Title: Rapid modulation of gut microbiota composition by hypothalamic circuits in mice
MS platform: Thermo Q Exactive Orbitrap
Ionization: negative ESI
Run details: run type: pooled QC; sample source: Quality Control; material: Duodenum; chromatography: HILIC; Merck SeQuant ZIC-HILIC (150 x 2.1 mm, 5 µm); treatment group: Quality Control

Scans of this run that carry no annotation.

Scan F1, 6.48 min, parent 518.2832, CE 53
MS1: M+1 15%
MZ = 79.958 81.954 81.962 82.961 83.958 91.989 516.585 518.289
Height = 0.233 0.730 0.159 0.156 0.100 0.224 0.082 1.000

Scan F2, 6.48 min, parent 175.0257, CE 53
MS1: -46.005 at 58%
MZ = 61.020 147.495
Height = 0.891 1.000

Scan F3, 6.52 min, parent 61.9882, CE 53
MZ = 61.988
Height = 1.000

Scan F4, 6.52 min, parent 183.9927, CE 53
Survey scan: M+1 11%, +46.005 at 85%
MZ = 68.996 69.999 91.992 113.990
Height = 1.000 0.442 0.152 0.129

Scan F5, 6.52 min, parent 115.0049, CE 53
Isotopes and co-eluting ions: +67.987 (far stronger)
MZ = 51.032 55.740 70.749 83.827 91.989
Height = 0.685 0.782 0.677 0.846 1.000

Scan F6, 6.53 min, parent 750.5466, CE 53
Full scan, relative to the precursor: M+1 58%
MZ = 78.960 91.987 91.994 129.158 153.069 158.856 246.936 339.281 345.968 471.333 474.158 496.805 618.616 750.544
Height = 1.000 0.243 0.492 0.127 0.129 0.129 0.141 0.123 0.133 0.135 0.161 0.150 0.161 0.251

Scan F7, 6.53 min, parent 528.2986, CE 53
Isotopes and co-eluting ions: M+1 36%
MZ = 55.936 79.958 91.992 214.257 319.749
Height = 0.123 1.000 0.967 0.139 0.152

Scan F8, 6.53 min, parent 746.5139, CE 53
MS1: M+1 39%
MZ = 61.989 78.959 84.972 91.990 187.232 204.763 287.120 451.147 623.604 700.950
Height = 0.125 1.000 0.148 0.902 0.165 0.171 0.162 0.170 0.207 0.191

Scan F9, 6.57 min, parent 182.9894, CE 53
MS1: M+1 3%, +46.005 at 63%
MZ = 68.996 112.987
Height = 1.000 0.216

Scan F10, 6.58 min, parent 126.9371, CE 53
MZ = 61.850 63.154 70.442 70.563 74.676 82.947 93.721 101.252 102.723 113.140
Height = 0.252 0.257 0.254 0.253 0.258 1.000 0.271 0.291 0.268 0.292

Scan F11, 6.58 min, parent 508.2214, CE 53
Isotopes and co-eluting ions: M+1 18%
MZ = 71.934 79.958 80.966 91.991 93.974 106.982 141.177 162.117 192.034 234.047 328.159 330.176 508.223
Height = 0.035 1.000 0.075 0.228 0.102 0.090 0.029 0.030 0.040 0.034 0.129 0.086 0.108

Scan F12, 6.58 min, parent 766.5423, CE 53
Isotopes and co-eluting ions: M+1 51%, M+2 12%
MZ = 62.964 78.959 91.991 113.997 199.172 250.229
Height = 0.073 1.000 0.604 0.075 0.082 0.122

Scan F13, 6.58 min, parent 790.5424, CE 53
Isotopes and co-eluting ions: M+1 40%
MZ = 78.959 91.992 165.020 221.783 283.265 445.002 467.652 545.053 780.481 790.540
Height = 1.000 0.244 0.125 0.125 0.136 0.149 0.140 0.127 0.255 0.388

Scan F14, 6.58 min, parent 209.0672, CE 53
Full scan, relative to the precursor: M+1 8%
MZ = 56.662 91.988 91.995 106.808
Height = 0.179 1.000 0.495 0.223

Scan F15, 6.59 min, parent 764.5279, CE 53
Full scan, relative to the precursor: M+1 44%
MZ = 60.079 75.888 78.956 78.959 91.990 96.960 245.808 281.246 402.326 460.004 764.522
Height = 0.128 0.152 0.157 1.000 0.774 0.175 0.192 0.197 0.187 0.183 0.378

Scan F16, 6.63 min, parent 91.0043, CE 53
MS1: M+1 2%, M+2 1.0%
MZ = 50.775 64.816 73.976 74.381 78.170 86.419 88.223
Height = 0.826 0.842 1.000 0.912 0.901 0.867 0.917

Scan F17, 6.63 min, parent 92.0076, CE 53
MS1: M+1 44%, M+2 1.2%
MZ = 55.930 66.054 87.880
Height = 0.814 1.000 0.919

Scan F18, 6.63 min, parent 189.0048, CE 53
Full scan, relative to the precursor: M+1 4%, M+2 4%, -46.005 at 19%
MZ = 59.014 91.990 96.857 121.833
Height = 0.648 1.000 0.170 0.151

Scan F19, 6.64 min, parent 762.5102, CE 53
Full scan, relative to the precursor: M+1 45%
MZ = 69.060 78.959 79.894 91.992 104.142 131.052 179.975 247.875 265.248 393.023 471.272 535.610 762.511
Height = 0.110 1.000 0.099 0.516 0.097 0.106 0.119 0.100 0.112 0.098 0.120 0.126 0.297

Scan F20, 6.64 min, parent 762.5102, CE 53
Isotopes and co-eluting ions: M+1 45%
MZ = 78.959 91.990 256.170 264.847
Height = 1.000 0.151 0.165 0.138

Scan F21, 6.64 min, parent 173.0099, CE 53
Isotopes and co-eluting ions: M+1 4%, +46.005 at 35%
MZ = 54.229 57.813 60.572 69.428 71.468 107.493
Height = 0.784 0.839 1.000 0.851 0.801 0.955

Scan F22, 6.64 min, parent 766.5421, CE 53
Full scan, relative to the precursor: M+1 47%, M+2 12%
MZ = 59.990 66.924 78.959 91.988 91.994 129.828 164.884 528.298
Height = 0.208 0.207 1.000 0.648 0.854 0.229 0.249 0.301

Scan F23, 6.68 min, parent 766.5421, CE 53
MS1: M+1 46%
MZ = 62.067 62.964 78.959 98.959 168.205 171.066 226.259 283.265 508.934 716.519 737.665 766.544
Height = 0.034 0.072 1.000 0.029 0.032 0.034 0.033 0.121 0.031 0.040 0.034 0.384

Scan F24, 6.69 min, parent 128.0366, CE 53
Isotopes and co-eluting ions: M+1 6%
MZ = 50.598 128.037
Height = 0.100 1.000

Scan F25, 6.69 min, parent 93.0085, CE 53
MZ = 50.472 63.239 63.333 63.473 63.496 69.552
Height = 0.892 1.000 0.849 0.840 0.845 0.836

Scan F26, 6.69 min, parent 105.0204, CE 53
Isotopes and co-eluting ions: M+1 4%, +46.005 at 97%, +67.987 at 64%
MZ = 59.014 72.993 75.009 91.990 105.020
Height = 0.179 0.424 0.365 0.207 1.000

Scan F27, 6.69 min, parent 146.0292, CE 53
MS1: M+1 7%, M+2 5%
MZ = 52.899 62.945 66.582 70.557 73.515 91.990
Height = 0.129 0.145 0.172 0.149 0.138 1.000

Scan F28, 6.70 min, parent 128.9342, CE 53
MZ = 57.805 58.545 73.276 78.543 84.944 91.989 110.825 123.208
Height = 0.569 0.436 0.519 0.469 1.000 0.515 0.537 0.569

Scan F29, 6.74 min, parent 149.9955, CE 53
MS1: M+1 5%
MZ = 67.925 91.988 91.994 126.084 149.996
Height = 0.373 1.000 0.897 0.400 0.448

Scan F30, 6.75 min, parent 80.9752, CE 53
MZ = 50.415 51.022 53.503 56.438 58.267 61.836 65.884
Height = 1.000 0.733 0.683 0.762 0.814 0.859 0.985

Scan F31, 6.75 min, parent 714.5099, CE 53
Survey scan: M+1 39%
MZ = 52.077 78.959 91.987 91.994 142.877 279.233 384.087 567.924 600.565 714.510
Height = 0.072 1.000 0.185 0.399 0.093 0.308 0.112 0.118 0.098 0.317

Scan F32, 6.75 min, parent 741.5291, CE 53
MZ = 52.984 78.959 82.046 158.897 181.779 251.801 353.062 370.349 741.531
Height = 0.090 1.000 0.102 0.138 0.124 0.111 0.133 0.135 0.257

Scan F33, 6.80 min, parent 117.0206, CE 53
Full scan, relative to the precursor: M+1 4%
MZ = 73.030 91.991 99.010 117.021
Height = 1.000 0.097 0.111 0.232

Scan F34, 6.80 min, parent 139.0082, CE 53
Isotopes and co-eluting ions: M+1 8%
MZ = 52.903 57.050 80.966 91.988 91.994 124.056
Height = 0.042 0.044 1.000 0.167 0.196 0.061

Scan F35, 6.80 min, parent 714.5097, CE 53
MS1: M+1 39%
MZ = 56.037 65.996 78.959 91.988 91.994 110.996 266.878 327.133 489.257
Height = 0.122 0.135 1.000 0.297 0.514 0.128 0.161 0.158 0.149

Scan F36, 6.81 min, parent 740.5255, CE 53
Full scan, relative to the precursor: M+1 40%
MZ = 78.959 91.988 91.994 166.191 183.114 242.274 709.855 740.529
Height = 1.000 0.452 0.762 0.235 0.207 0.266 0.250 0.301

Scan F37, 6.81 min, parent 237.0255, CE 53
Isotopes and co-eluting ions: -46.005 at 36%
MZ = 60.073 64.046 91.990 107.910
Height = 0.452 0.422 1.000 0.565

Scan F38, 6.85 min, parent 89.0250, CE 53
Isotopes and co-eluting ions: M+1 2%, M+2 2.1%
MZ = 52.436 58.780 71.014 73.652 87.010 89.025
Height = 0.017 0.014 0.025 0.016 0.029 1.000

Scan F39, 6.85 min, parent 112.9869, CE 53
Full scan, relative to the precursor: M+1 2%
MZ = 68.996 83.114 91.992 112.987
Height = 1.000 0.013 0.055 0.031

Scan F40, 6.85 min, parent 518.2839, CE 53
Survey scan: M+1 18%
MZ = 60.027 79.958 81.954 81.962 82.961 83.953 83.958 97.971 108.978 126.005 133.023 185.161 219.860 346.018 518.288
Height = 0.025 0.174 0.684 0.105 0.121 0.037 0.087 0.025 0.075 0.045 0.024 0.025 0.025 0.025 1.000

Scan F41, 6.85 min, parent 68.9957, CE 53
MZ = 63.459
Height = 1.000

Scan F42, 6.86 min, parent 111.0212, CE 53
MZ = 57.330 70.617 78.201 82.350 86.555 88.883 92.388 105.515 111.021
Height = 0.488 0.478 0.531 0.496 0.534 0.546 0.542 0.512 1.000

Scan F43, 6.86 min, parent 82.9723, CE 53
MZ = 55.814 59.105 62.568 66.554 66.796 74.670
Height = 0.793 0.833 1.000 0.866 0.787 0.944

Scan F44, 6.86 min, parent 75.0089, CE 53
MZ = 51.160 52.048 63.744 64.213 75.009
Height = 0.329 0.361 0.332 0.307 1.000

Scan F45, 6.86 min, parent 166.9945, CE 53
MZ = 61.784 68.996 72.761 83.580 91.991 112.133
Height = 0.353 1.000 0.453 0.442 0.753 0.580

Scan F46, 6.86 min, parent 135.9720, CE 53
MZ = 50.213 86.707 89.814 92.333 97.615 109.643
Height = 0.723 1.000 0.950 0.871 0.897 0.887

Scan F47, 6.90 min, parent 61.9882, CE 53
MZ = 61.988
Height = 1.000

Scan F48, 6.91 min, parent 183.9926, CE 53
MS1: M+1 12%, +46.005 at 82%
MZ = 68.996 69.999 91.992 113.991
Height = 1.000 0.282 0.688 0.185

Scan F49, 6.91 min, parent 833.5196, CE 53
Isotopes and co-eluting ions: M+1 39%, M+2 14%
MZ = 78.959 91.987 91.993 96.971 152.997 241.013 255.233 279.233 833.523
Height = 1.000 0.022 0.076 0.069 0.026 0.021 0.089 0.078 0.132

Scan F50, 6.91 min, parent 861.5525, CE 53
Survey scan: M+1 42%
MZ = 61.069 68.921 78.959 91.990 96.898 96.971 118.152 138.986 141.101 152.998 241.014 279.234 283.265 610.905 861.557
Height = 0.015 0.016 1.000 0.028 0.014 0.056 0.015 0.018 0.015 0.024 0.022 0.054 0.079 0.019 0.144

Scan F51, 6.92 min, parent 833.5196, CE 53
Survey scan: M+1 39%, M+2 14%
MZ = 78.959 91.990 96.971 136.099 152.123 241.013 255.234 264.264 279.232 299.938 343.681 384.701 449.925 515.500
Height = 1.000 0.186 0.072 0.025 0.026 0.041 0.051 0.027 0.038 0.033 0.030 0.028 0.028 0.030

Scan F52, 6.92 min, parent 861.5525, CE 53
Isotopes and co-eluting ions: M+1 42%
MZ = 68.948 78.959 91.990 96.971 279.231 284.268 780.429
Height = 0.031 1.000 0.132 0.076 0.039 0.072 0.066

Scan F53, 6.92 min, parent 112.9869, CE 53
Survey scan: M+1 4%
MZ = 52.360 52.395 70.294 72.320 74.478 97.892 107.452
Height = 0.666 0.636 0.940 0.783 0.872 1.000 0.812

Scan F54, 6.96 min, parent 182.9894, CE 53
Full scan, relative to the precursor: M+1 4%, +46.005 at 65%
MZ = 68.996 112.987
Height = 1.000 0.214

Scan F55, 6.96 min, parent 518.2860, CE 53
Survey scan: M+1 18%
MZ = 79.958 80.966 81.954 81.961 82.961 83.953 83.958 91.989 104.926 106.982 108.978 124.009 126.004 140.107 317.946 518.289
Height = 0.182 0.030 0.691 0.103 0.099 0.047 0.107 0.042 0.014 0.015 0.043 0.017 0.039 0.015 0.016 1.000

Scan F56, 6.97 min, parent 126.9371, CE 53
MZ = 54.138 58.843 59.638 65.097 82.947 84.284
Height = 0.293 0.267 0.257 0.314 1.000 0.352

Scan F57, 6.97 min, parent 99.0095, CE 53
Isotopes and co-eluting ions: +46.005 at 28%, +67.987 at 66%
MZ = 82.350 84.867
Height = 1.000 0.889

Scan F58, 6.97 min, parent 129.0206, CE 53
MZ = 57.939 60.576 63.432 68.461 74.491 76.172 84.184 84.944 89.605 91.992 98.453
Height = 0.336 0.283 0.283 0.298 0.307 0.315 0.295 1.000 0.271 0.282 0.302

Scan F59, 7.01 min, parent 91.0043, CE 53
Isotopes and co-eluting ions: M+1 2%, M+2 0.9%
MZ = 55.384 63.237
Height = 0.916 1.000

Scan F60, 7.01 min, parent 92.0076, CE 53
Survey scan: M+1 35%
MZ = 50.128 50.520 55.209 56.402 57.628 69.398 86.378
Height = 0.713 0.809 1.000 0.914 0.815 0.892 0.933

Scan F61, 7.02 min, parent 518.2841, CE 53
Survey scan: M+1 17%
MZ = 79.958 80.957 80.966 81.954 82.961 83.953 83.958 84.966 91.988 91.994 95.970 108.978 108.985 126.005 398.861 518.289
Height = 0.187 0.019 0.024 0.671 0.102 0.057 0.079 0.011 0.021 0.033 0.012 0.057 0.014 0.034 0.012 1.000

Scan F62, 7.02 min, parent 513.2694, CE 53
MZ = 57.032 64.010 79.958 80.966 91.991 106.982 124.009 195.153 220.822 513.271
Height = 0.022 0.020 1.000 0.134 0.028 0.073 0.061 0.025 0.021 0.306

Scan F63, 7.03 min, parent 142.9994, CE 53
MZ = 55.389 55.760 80.170 91.990 94.806 108.020
Height = 0.570 0.599 0.644 1.000 0.868 0.891

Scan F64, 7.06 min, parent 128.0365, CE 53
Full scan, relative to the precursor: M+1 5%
MZ = 57.714 58.671 69.303 82.638 113.033 115.184 128.037
Height = 0.142 0.147 0.185 0.179 0.171 0.180 1.000

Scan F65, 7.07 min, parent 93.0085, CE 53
MZ = 57.022 65.080 93.010
Height = 0.839 0.934 1.000

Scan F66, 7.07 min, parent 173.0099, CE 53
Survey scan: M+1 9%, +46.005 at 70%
MZ = 56.891 60.080 91.992 112.989
Height = 0.404 0.366 1.000 0.542

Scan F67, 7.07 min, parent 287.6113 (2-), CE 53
MZ = 66.869 72.747 79.958 85.477 91.990 96.364 96.961 98.721 102.613 103.607 118.814 144.523 169.253 247.620 287.613 349.836 395.922 478.264
Height = 0.088 0.088 0.930 0.093 0.439 0.090 1.000 0.089 0.094 0.092 0.090 0.089 0.090 0.111 0.137 0.133 0.105 0.209

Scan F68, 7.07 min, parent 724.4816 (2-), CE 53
MZ = 124.567 138.140 162.904 171.884 188.045 196.738 227.379 228.148 279.233 280.236 340.073 508.840 724.487
Height = 0.100 0.091 0.095 0.084 0.090 0.085 0.108 0.103 1.000 0.375 0.114 0.114 0.753

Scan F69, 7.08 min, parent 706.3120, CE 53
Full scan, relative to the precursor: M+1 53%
MZ = 52.962 75.991 77.062 79.958 80.966 91.991 106.982 124.009 205.242 383.800 514.284 599.287
Height = 0.016 0.016 0.020 1.000 0.167 0.085 0.103 0.059 0.022 0.019 0.734 0.023

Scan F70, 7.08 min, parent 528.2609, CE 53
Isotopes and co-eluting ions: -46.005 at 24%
MZ = 79.958 80.966 91.993 106.982 120.925 124.009 528.263
Height = 1.000 0.129 0.061 0.109 0.026 0.124 0.940

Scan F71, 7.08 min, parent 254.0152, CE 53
MZ = 61.988 68.912 91.992 166.155
Height = 1.000 0.058 0.184 0.076

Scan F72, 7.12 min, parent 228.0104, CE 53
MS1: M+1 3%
MZ = 79.958 91.992 106.044 113.992 116.136 119.051 121.031 130.044 131.052 143.051 145.031 145.067 186.000 188.032 189.057 191.097 199.009 228.010
Height = 1.000 0.109 0.043 0.029 0.026 0.141 0.141 0.077 0.053 0.095 0.040 0.081 0.026 0.036 0.125 0.027 0.032 0.046

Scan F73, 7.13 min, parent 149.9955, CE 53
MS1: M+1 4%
MZ = 50.246 50.249 56.387 62.430 63.394 63.400 77.737 90.594 91.989 106.006 122.223 149.996
Height = 0.423 0.462 0.546 0.522 0.533 0.520 0.581 0.527 1.000 0.726 0.615 0.833

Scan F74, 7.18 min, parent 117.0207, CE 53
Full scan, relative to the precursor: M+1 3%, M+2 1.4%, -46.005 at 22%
MZ = 73.030 83.090 99.010 117.021
Height = 1.000 0.073 0.130 0.302
